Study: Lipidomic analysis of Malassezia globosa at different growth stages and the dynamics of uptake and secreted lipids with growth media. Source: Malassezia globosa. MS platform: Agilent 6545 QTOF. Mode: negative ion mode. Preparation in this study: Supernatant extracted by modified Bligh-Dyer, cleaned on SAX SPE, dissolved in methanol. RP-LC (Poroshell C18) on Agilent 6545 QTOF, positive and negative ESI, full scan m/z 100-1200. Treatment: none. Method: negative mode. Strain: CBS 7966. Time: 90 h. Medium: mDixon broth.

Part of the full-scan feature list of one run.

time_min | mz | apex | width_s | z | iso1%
20.32 | 175.021 | 1.0e3 | 2 | - | -
20.32 | 248.960 | 9.5e2 | 6 | - | -
20.32 | 532.320 | 1.1e3 | 32 | - | -
20.32 | 248.972 | 1.0e3 | 22 | - | -
20.33 | 207.011 | 1.3e3 | 5 | - | -
20.33 | 462.331 | 9.0e2 | 7 | - | -
20.34 | 339.328 | 9.0e2 | 7 | - | -
20.35 | 255.234 | 1.3e3 | 9 | - | -
20.35 | 1523.356 | 8.9e2 | 2 | - | -
20.36 | 475.306 | 9.8e2 | 4 | - | -
20.36 | 142.925 | 9.6e2 | 22 | - | -
20.36 | 501.324 | 9.0e2 | 3 | - | -
20.38 | 1524.361 | 1.2e3 | 5 | 1 | 88
20.38 | 132.013 | 1.9e3 | 2 | - | -
20.39 | 206.014 | 1.2e3 | 5 | - | -
20.39 | 559.330 | 1.1e3 | 11 | - | -
20.39 | 176.020 | 1.0e3 | 3 | - | -
20.40 | 204.018 | 1.7e3 | 12 | - | -
20.40 | 156.014 | 1.2e3 | 4 | - | -
20.41 | 413.310 | 8.8e2 | 8 | - | -
20.42 | 175.874 | 8.8e2 | 8 | - | -
20.42 | 105.017 | 1.0e3 | 7 | - | -
20.42 | 561.329 | 9.0e2 | 10 | - | -
20.43 | 235.024 | 1.2e3 | 7 | - | -
20.43 | 154.973 | 1.0e3 | 1 | - | -
20.44 | 219.029 | 1.1e3 | 7 | - | -
20.44 | 113.003 | 1.3e3 | 7 | - | -
20.45 | 559.325 | 1.5e3 | 10 | - | -
20.46 | 769.621 | 1.2e3 | 17 | - | -
20.46 | 1384.313 | 1.3e3 | 5 | - | -
20.47 | 1493.313 | 1.9e3 | 4 | 1 | 110
20.47 | 458.315 | 8.7e2 | 8 | - | -
20.48 | 233.029 | 9.3e2 | 4 | - | -
20.49 | 297.048 | 1.6e3 | 6 | - | -
20.49 | 1379.318 | 1.5e3 | 6 | - | -
20.49 | 461.330 | 1.3e3 | 8 | - | -
20.49 | 162.008 | 1.2e3 | 2 | - | -
20.49 | 371.068 | 1.2e3 | 6 | - | -
20.49 | 249.022 | 1.2e3 | 5 | - | -
20.50 | 104.001 | 1.1e3 | 4 | - | -
